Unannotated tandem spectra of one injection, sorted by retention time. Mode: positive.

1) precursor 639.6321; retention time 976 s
133.045:8 309.296:4 311.312:36 312.313:13 313.292:6 329.322:46 330.325:9 387.310:8 388.313:4 405.322:6 507.318:6 508.317:6 605.429:17 639.632:100

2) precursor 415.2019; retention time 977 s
183.097:27 212.048:38 223.061:31 226.062:38 240.078:24 252.151:25 285.869:26 290.814:22 310.162:56 311.161:100 318.954:23 334.804:32 341.181:24 391.199:24

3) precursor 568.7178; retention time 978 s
211.140:75 239.236:48 282.277:82 337.184:65 389.007:46 437.944:49 461.079:52 473.831:48 480.076:67 484.074:100 505.691:45 519.780:57 527.742:44 550.084:58

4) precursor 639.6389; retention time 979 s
127.088:22 133.044:23 149.039:18 171.153:22 185.168:20 199.184:18 311.311:100 312.316:36 313.287:15 329.324:76 330.324:18 507.320:17 606.434:16 639.635:23

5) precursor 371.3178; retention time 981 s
147.069:49 155.982:57 157.982:47 166.998:46 202.957:45 210.030:52 225.055:45 227.829:51 232.829:48 237.865:62 242.796:75 253.996:100 261.012:47 368.389:60

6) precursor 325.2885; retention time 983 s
149.018:22 154.976:30 162.829:31 172.947:17 178.824:17 185.959:18 199.874:17 201.045:20 231.981:18 240.007:18 244.795:20 268.848:19 279.092:100 280.101:20

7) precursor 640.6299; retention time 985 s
149.039:5 311.313:14 312.314:6 329.324:11 330.328:5 331.304:5 371.317:4 387.311:8 405.324:5 507.316:7 508.317:8 605.429:10 606.427:6 640.634:100

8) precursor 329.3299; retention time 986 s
174.985:49 214.068:48 225.838:47 238.884:46 244.795:73 245.896:46 254.867:57 267.902:50 270.278:58 273.851:45 285.275:100 285.850:50 311.313:57 326.294:47

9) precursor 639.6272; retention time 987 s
119.029:20 140.064:18 149.040:31 171.151:20 245.227:20 249.255:18 269.264:22 311.310:95 312.316:18 313.309:18 329.322:100 330.325:25 371.318:24 605.427:30

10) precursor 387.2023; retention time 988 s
149.019:100 175.176:12 201.096:12 219.851:12 239.822:15 258.049:13 259.203:13 261.826:15 263.748:12 276.857:12 284.143:13 284.834:18 289.846:12 311.165:17

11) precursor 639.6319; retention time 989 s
311.312:7 312.315:2 313.293:2 329.323:9 330.324:4 371.317:2 385.337:2 507.318:5 508.320:2 509.319:3 525.329:1 605.430:8 606.433:5 639.632:100

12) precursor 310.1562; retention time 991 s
179.910:28 195.954:32 212.045:30 227.198:33 242.842:31 248.833:35 249.219:31 254.246:42 254.866:67 261.024:28 272.877:100 277.215:33 279.229:45 290.889:30

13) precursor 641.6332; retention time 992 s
119.030:24 133.045:25 189.163:26 199.184:16 211.141:23 309.297:25 311.313:91 312.313:20 329.322:100 330.326:26 331.302:14 331.325:14 371.316:19 481.062:14

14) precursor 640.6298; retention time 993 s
133.045:4 311.312:19 312.313:5 313.292:4 329.322:25 371.318:6 387.307:6 507.321:7 509.319:4 605.430:14 606.431:11 607.434:5 608.435:4 640.635:100

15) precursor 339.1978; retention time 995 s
171.134:12 215.955:11 247.238:16 265.250:12 279.231:13 280.232:13 282.279:69 283.282:13 296.256:12 301.875:14 319.286:11 323.277:18 325.291:100 336.195:35

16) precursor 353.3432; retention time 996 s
154.069:31 159.976:32 185.166:53 197.047:27 211.141:45 227.198:100 243.207:26 244.037:25 244.937:33 277.225:24 280.089:25 280.129:62 280.807:25 282.823:27

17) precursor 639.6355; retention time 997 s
133.044:2 311.311:11 329.323:5 330.327:2 371.316:4 387.311:2 405.322:2 507.319:6 508.322:3 509.319:2 605.428:10 606.432:5 623.439:3 639.633:100

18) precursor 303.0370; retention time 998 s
174.874:51 190.868:71 204.934:37 217.856:60 221.958:39 227.196:52 258.247:52 262.856:76 265.252:100 266.253:41 280.866:61 282.278:97 283.280:50 284.293:44

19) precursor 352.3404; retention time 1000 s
113.078:47 134.047:45 172.857:83 190.925:46 211.141:100 219.972:56 225.833:45 227.198:96 235.003:46 247.871:44 252.871:53 253.848:69 266.085:44 287.844:46

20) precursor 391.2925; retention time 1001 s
149.019:100 150.022:6 155.102:5 195.824:5 196.026:5 237.053:6 261.795:5 272.830:7 277.771:5 277.977:6 304.861:5 307.133:11 309.150:11 311.168:12

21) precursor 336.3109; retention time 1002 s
118.083:49 147.042:46 165.940:69 170.954:46 174.984:59 186.978:45 187.049:48 195.828:58 209.835:61 237.868:63 244.830:47 254.862:50 255.229:100 295.963:46

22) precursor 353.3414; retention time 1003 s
127.088:26 171.152:21 185.167:22 199.184:17 213.198:25 231.211:18 241.232:23 255.248:18 273.261:14 309.296:30 311.312:90 312.314:37 329.323:100 330.327:32

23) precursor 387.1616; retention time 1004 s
147.060:11 149.019:100 167.030:23 184.014:10 211.138:8 229.007:10 241.177:24 259.188:11 269.850:11 304.045:10 310.157:23 314.861:8 344.883:9 371.314:15

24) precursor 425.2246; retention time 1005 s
169.999:30 266.166:31 282.276:93 283.279:35 294.198:29 310.159:100 338.191:48 339.198:77 340.201:31 341.199:57 346.136:51 387.164:59 388.730:37 405.171:28

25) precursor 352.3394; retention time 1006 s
121.059:60 141.103:50 154.069:100 164.870:41 172.858:65 194.967:39 200.047:47 203.016:40 211.141:82 212.142:41 227.199:44 254.946:51 256.260:52 269.828:45

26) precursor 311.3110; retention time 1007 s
160.985:30 161.877:29 165.943:55 168.864:55 169.864:46 185.890:39 203.840:32 208.949:30 213.894:29 228.865:34 229.884:44 237.876:33 245.889:32 256.261:100

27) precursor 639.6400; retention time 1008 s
133.045:2 311.310:8 329.322:9 371.316:4 372.317:2 385.331:2 387.310:3 507.320:7 508.318:2 509.322:2 605.431:7 606.430:5 607.427:2 639.632:100

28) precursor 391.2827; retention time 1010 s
129.051:6 149.019:100 150.022:6 170.862:5 203.892:6 217.857:5 254.863:5 299.043:5 307.135:5 309.152:16 309.800:6 311.167:15 325.819:5 329.177:9

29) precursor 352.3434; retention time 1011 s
127.088:21 157.136:15 185.167:20 199.184:27 213.201:31 227.217:14 231.211:18 241.231:17 255.247:15 309.295:22 311.311:92 312.315:26 329.323:100 330.326:22

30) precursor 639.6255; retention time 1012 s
119.029:33 133.044:47 149.040:25 194.993:21 199.184:26 307.121:13 311.313:100 313.292:24 314.293:16 329.323:70 330.326:32 605.429:40 607.430:14 639.630:13

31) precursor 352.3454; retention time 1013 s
113.072:48 131.924:42 166.003:31 169.903:31 173.009:45 189.160:29 204.864:35 211.141:91 221.002:29 227.196:100 228.203:35 258.766:31 280.133:48 337.205:39

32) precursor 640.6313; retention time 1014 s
311.312:16 312.313:5 329.323:22 330.325:6 331.299:5 371.316:4 372.319:5 405.323:8 507.318:12 508.322:5 605.430:14 606.433:11 623.003:5 640.636:100

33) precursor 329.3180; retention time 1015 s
185.167:49 199.183:37 227.883:41 236.056:38 237.109:54 244.797:43 247.805:44 251.880:47 254.864:38 262.805:42 270.276:57 277.836:52 285.278:100 326.296:56

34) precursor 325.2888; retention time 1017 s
121.061:42 136.069:35 164.826:26 165.087:32 183.097:35 227.196:28 242.797:67 244.793:45 263.810:31 263.909:31 279.093:100 280.095:75 282.279:32 285.278:71

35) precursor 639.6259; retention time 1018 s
311.313:6 312.313:3 329.323:6 330.329:2 371.318:3 372.317:2 387.309:2 403.341:1 507.321:6 508.320:3 605.431:5 606.433:2 623.440:2 639.632:100

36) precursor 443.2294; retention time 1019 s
198.029:74 268.109:80 310.156:100 311.158:90 329.321:74 338.183:91 379.864:69 387.207:100 393.223:69 398.232:77 401.745:77 405.180:97 406.044:67 423.183:88

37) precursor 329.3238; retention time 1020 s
187.165:33 208.939:32 226.869:34 244.794:56 245.891:36 247.801:36 254.867:100 255.231:33 262.807:46 268.000:34 270.277:78 285.279:100 311.314:43 326.293:44

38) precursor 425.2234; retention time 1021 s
195.119:23 239.144:36 282.277:36 294.196:21 310.159:100 311.161:17 338.189:41 341.198:38 346.136:22 348.859:29 387.164:48 387.211:18 405.173:21 406.177:29

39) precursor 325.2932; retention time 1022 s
149.936:21 153.050:24 167.939:23 172.857:33 199.165:33 242.796:26 244.793:40 260.807:23 265.823:23 279.092:77 285.276:28 286.279:46 311.328:21 325.291:100

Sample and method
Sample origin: Aspergillus oryzae
Instrument: impact II
Study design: Aspergillus oryzae RIB40 was cultured in three different media (YPD, AF6 and EG:JM) and profiled by LC-MS/MS. The design allows comparison of metabolite profiles across growth media.
Medium: EG:JM
Strain: RIB40
Data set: Aspergillus oryzae RIB40 in different media
Accession: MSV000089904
